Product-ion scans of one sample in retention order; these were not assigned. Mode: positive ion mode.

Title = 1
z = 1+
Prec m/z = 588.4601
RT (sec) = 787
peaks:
74.0971 (I=102)
112.0631 (I=66)
144.8523 (I=75)
217.0663 (I=407)
303.3313 (I=139)
346.2363 (I=118)
588.4576 (I=999)

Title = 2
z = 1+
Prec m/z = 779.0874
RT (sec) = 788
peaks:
90.9772 (I=123)
303.3395 (I=73)
371.1630 (I=999)
371.2160 (I=54)
439.1498 (I=240)

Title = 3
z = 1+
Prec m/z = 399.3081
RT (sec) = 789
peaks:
142.9388 (I=282)
315.8584 (I=42)
399.3097 (I=999)

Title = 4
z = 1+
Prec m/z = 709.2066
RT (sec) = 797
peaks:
166.9633 (I=34)
270.9863 (I=111)
345.0220 (I=151)
573.2316 (I=999)

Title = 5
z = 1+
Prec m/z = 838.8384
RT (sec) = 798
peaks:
74.0969 (I=66)
90.9772 (I=414)
109.8422 (I=45)
140.1342 (I=44)
158.9643 (I=547)
226.9516 (I=999)
294.9380 (I=78)
362.9263 (I=132)
772.7006 (I=44)

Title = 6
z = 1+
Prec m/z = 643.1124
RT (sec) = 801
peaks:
74.0971 (I=68)
90.9770 (I=117)
158.9645 (I=46)
303.3233 (I=35)
371.1625 (I=999)
412.1846 (I=53)
439.1505 (I=93)
575.2323 (I=224)

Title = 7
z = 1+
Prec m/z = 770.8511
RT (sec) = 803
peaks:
74.0971 (I=46)
90.9771 (I=553)
158.9641 (I=493)
226.9515 (I=999)
301.3515 (I=36)
361.2587 (I=36)
362.9278 (I=83)
371.1626 (I=98)
731.5549 (I=39)

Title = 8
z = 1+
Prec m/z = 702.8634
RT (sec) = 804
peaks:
67.9648 (I=34)
90.9771 (I=671)
158.9640 (I=656)
226.9515 (I=999)
226.9761 (I=64)
362.9253 (I=56)

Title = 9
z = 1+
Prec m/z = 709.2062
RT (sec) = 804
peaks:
270.9848 (I=82)
303.3357 (I=48)
345.0223 (I=103)
573.1280 (I=44)
573.2313 (I=999)

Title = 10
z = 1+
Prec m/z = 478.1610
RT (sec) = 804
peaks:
74.0971 (I=99)
89.9151 (I=49)
102.9258 (I=45)
216.9976 (I=298)
303.3156 (I=112)
303.3519 (I=48)
342.1187 (I=51)
371.1627 (I=999)
412.1930 (I=63)
442.5132 (I=48)

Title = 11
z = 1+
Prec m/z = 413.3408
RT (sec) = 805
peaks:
57.0706 (I=64)
74.0970 (I=999)
217.8325 (I=69)
372.1658 (I=118)

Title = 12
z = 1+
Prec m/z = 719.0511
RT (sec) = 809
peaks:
90.9773 (I=246)
142.9389 (I=150)
158.9643 (I=127)
216.8195 (I=200)
226.9508 (I=55)
303.3342 (I=57)
311.1264 (I=999)
371.1621 (I=76)
379.1134 (I=252)
447.1001 (I=98)

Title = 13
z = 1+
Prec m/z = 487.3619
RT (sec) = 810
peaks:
62.9825 (I=45)
74.0967 (I=97)
129.9876 (I=85)
142.9386 (I=117)
218.7587 (I=151)
303.3198 (I=45)
311.1253 (I=104)
312.1288 (I=258)
339.6538 (I=42)
487.3607 (I=999)

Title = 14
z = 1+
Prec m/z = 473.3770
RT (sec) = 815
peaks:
69.9696 (I=77)
74.0971 (I=999)
303.3207 (I=166)

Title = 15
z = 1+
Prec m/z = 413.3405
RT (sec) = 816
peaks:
57.0706 (I=51)
74.0971 (I=999)
163.9046 (I=30)
218.2614 (I=144)
372.1639 (I=80)

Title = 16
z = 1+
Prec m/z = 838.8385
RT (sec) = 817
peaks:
74.0969 (I=47)
90.9772 (I=496)
158.9641 (I=481)
188.0859 (I=38)
226.9515 (I=999)
294.9370 (I=45)
303.3352 (I=85)
362.9262 (I=178)

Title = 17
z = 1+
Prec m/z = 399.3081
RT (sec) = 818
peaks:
74.0972 (I=41)
142.9384 (I=284)
200.9093 (I=46)
235.8667 (I=37)
399.3098 (I=999)

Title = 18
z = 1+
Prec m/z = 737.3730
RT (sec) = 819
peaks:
74.0970 (I=98)
81.9282 (I=40)
81.9330 (I=29)
142.9391 (I=25)
217.8687 (I=102)
269.1531 (I=18)
303.3229 (I=24)
573.3884 (I=19)
617.4229 (I=231)
737.3723 (I=999)

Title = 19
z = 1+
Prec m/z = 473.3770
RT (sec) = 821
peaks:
57.0706 (I=112)
61.9306 (I=70)
65.0792 (I=65)
74.0971 (I=999)
136.0668 (I=68)
210.2287 (I=70)
303.3323 (I=177)
421.8344 (I=74)
450.7888 (I=71)
464.4184 (I=70)

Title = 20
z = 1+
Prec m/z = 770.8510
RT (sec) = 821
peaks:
56.9628 (I=30)
74.0969 (I=35)
90.9771 (I=595)
158.9642 (I=551)
226.9515 (I=999)
294.9389 (I=50)
303.3248 (I=104)
362.9281 (I=64)
371.1616 (I=82)
498.4945 (I=35)

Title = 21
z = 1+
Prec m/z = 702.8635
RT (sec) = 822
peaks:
59.9901 (I=32)
89.0598 (I=33)
90.9772 (I=723)
158.9643 (I=561)
226.9517 (I=999)
362.9266 (I=56)
547.3827 (I=45)
548.3879 (I=36)
549.3879 (I=55)

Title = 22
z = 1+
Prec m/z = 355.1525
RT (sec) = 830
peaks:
82.9455 (I=18)
142.9386 (I=571)
217.0673 (I=26)
217.0928 (I=62)
275.1947 (I=25)
303.3278 (I=20)
355.1526 (I=999)

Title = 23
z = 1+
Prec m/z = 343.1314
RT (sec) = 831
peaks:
60.0505 (I=40)
60.9824 (I=45)
303.3403 (I=66)
343.1313 (I=999)

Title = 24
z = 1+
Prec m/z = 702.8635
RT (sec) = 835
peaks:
90.9771 (I=691)
158.9642 (I=605)
226.9262 (I=46)
226.9516 (I=999)
294.9381 (I=33)
355.1543 (I=34)
362.9267 (I=52)
371.1632 (I=39)

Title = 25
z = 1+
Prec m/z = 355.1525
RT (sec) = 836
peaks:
90.9771 (I=66)
142.9389 (I=556)
224.7721 (I=61)
355.1539 (I=999)

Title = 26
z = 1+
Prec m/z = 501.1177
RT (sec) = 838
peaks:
90.9772 (I=94)
142.9386 (I=766)
164.9206 (I=157)
198.9738 (I=38)
303.3231 (I=75)
381.1115 (I=43)
381.1680 (I=999)
409.1721 (I=40)
422.1954 (I=30)
501.1176 (I=410)

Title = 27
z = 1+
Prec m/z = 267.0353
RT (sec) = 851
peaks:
73.0474 (I=999)
91.0579 (I=877)
225.0437 (I=57)
227.0219 (I=101)
229.0015 (I=342)
248.9906 (I=62)
251.0044 (I=77)
252.9834 (I=284)
265.0186 (I=219)
267.0349 (I=213)

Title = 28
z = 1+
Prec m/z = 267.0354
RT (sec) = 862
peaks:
73.0474 (I=999)
91.0579 (I=959)
211.0279 (I=62)
225.0441 (I=61)
227.0218 (I=149)
229.0015 (I=382)
251.0048 (I=80)
252.9833 (I=279)
265.0197 (I=200)
267.0351 (I=192)

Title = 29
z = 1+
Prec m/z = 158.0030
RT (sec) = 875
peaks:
63.0028 (I=36)
72.0816 (I=47)
74.0605 (I=33)
78.9976 (I=161)
97.0081 (I=307)
106.9923 (I=427)
113.0602 (I=43)
116.0710 (I=44)
125.0027 (I=999)
148.0185 (I=38)

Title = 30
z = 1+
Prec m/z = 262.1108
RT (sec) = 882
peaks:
73.0475 (I=477)
73.8834 (I=40)
91.0579 (I=528)
221.0849 (I=124)
236.2457 (I=42)
239.0946 (I=999)

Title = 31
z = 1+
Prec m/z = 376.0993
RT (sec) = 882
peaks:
219.8055 (I=131)
251.1686 (I=56)
266.9966 (I=79)
269.0146 (I=999)
271.0303 (I=284)
285.0099 (I=377)
303.3281 (I=63)

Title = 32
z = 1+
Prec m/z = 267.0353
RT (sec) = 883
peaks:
73.0474 (I=999)
91.0578 (I=907)
211.0273 (I=61)
225.0418 (I=60)
227.0229 (I=96)
229.0014 (I=358)
251.0039 (I=86)
252.9833 (I=228)
265.0199 (I=221)
267.0347 (I=184)

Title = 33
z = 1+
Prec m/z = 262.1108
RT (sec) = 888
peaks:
73.0475 (I=499)
80.0231 (I=38)
91.0579 (I=435)
219.7988 (I=131)
221.0849 (I=124)
239.0951 (I=999)

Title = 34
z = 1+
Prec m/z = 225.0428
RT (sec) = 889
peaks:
57.8095 (I=27)
66.8819 (I=30)
71.4813 (I=26)
80.2870 (I=26)
91.6669 (I=25)
108.5732 (I=26)
220.3685 (I=42)
220.3895 (I=33)
225.0425 (I=999)

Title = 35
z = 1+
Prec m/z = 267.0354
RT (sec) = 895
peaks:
73.0474 (I=999)
91.0579 (I=843)
225.0430 (I=64)
227.0224 (I=118)
229.0016 (I=350)
247.0133 (I=66)
251.0046 (I=71)
252.9834 (I=241)
265.0198 (I=224)
267.0349 (I=188)

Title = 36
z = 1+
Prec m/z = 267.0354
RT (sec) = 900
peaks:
73.0474 (I=999)
91.0579 (I=868)
225.0417 (I=65)
227.0222 (I=89)
229.0016 (I=346)
247.0125 (I=54)
251.0045 (I=79)
252.9832 (I=226)
265.0197 (I=199)
267.0352 (I=238)

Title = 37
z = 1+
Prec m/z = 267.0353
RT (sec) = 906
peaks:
73.0474 (I=999)
91.0579 (I=843)
211.0275 (I=55)
225.0421 (I=64)
227.0224 (I=101)
229.0014 (I=342)
251.0052 (I=66)
252.9832 (I=259)
265.0197 (I=209)
267.0355 (I=212)

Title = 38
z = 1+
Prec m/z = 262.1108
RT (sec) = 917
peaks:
73.0474 (I=503)
91.0578 (I=512)
219.7891 (I=66)
219.8131 (I=59)
221.0841 (I=74)
239.0951 (I=999)

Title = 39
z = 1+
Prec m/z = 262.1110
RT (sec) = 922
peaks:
73.0474 (I=478)
91.0578 (I=506)
219.7983 (I=71)
221.0847 (I=130)
239.0948 (I=999)

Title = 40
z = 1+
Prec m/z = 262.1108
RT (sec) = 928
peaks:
73.0474 (I=407)
91.0579 (I=485)
120.8666 (I=33)
219.8085 (I=69)
221.0839 (I=97)
239.0670 (I=40)
239.0947 (I=999)

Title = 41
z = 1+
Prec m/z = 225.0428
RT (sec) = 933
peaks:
91.0580 (I=30)
207.0328 (I=30)
209.0111 (I=22)
211.0097 (I=29)
225.0427 (I=999)

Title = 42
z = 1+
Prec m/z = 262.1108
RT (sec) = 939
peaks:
73.0474 (I=532)
91.0578 (I=603)
114.0734 (I=38)
219.7905 (I=95)
221.0858 (I=133)
239.0672 (I=37)
239.0951 (I=999)
250.8969 (I=31)

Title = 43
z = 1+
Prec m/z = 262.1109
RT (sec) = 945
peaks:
73.0475 (I=470)
91.0578 (I=545)
97.9917 (I=37)
221.0842 (I=116)
239.0672 (I=31)
239.0951 (I=999)

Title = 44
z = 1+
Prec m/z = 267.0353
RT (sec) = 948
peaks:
73.0474 (I=999)
91.0579 (I=898)
211.0278 (I=67)
227.0226 (I=99)
229.0015 (I=356)
247.0131 (I=62)
251.0035 (I=89)
252.9834 (I=271)
265.0198 (I=216)
267.0352 (I=209)

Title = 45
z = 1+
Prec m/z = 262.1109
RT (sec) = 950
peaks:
73.0474 (I=488)
91.0579 (I=500)
114.0733 (I=40)
221.0839 (I=85)
239.0950 (I=999)

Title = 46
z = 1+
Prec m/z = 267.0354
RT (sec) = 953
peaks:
73.0474 (I=999)
91.0579 (I=913)
211.0267 (I=69)
225.0422 (I=63)
227.0226 (I=110)
229.0016 (I=338)
251.0058 (I=68)
252.9830 (I=234)
265.0197 (I=208)
267.0353 (I=189)

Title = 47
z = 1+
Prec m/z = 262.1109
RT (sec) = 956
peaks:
73.0474 (I=400)
91.0579 (I=430)
221.0844 (I=85)
239.0949 (I=999)

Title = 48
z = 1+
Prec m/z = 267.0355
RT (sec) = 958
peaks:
73.0474 (I=999)
91.0579 (I=900)
225.0427 (I=61)
227.0225 (I=117)
229.0016 (I=362)
247.0123 (I=68)
251.0050 (I=76)
252.9832 (I=268)
265.0197 (I=228)
267.0358 (I=230)

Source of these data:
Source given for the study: environmental samples
Instrument: Q Exactive HF
Preparation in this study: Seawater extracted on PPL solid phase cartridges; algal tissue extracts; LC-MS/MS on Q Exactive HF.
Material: seawater dissolved organic matter
Setting: kelp forest site 1
Extract: PPL solid phase extraction
Water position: Benthos
Study: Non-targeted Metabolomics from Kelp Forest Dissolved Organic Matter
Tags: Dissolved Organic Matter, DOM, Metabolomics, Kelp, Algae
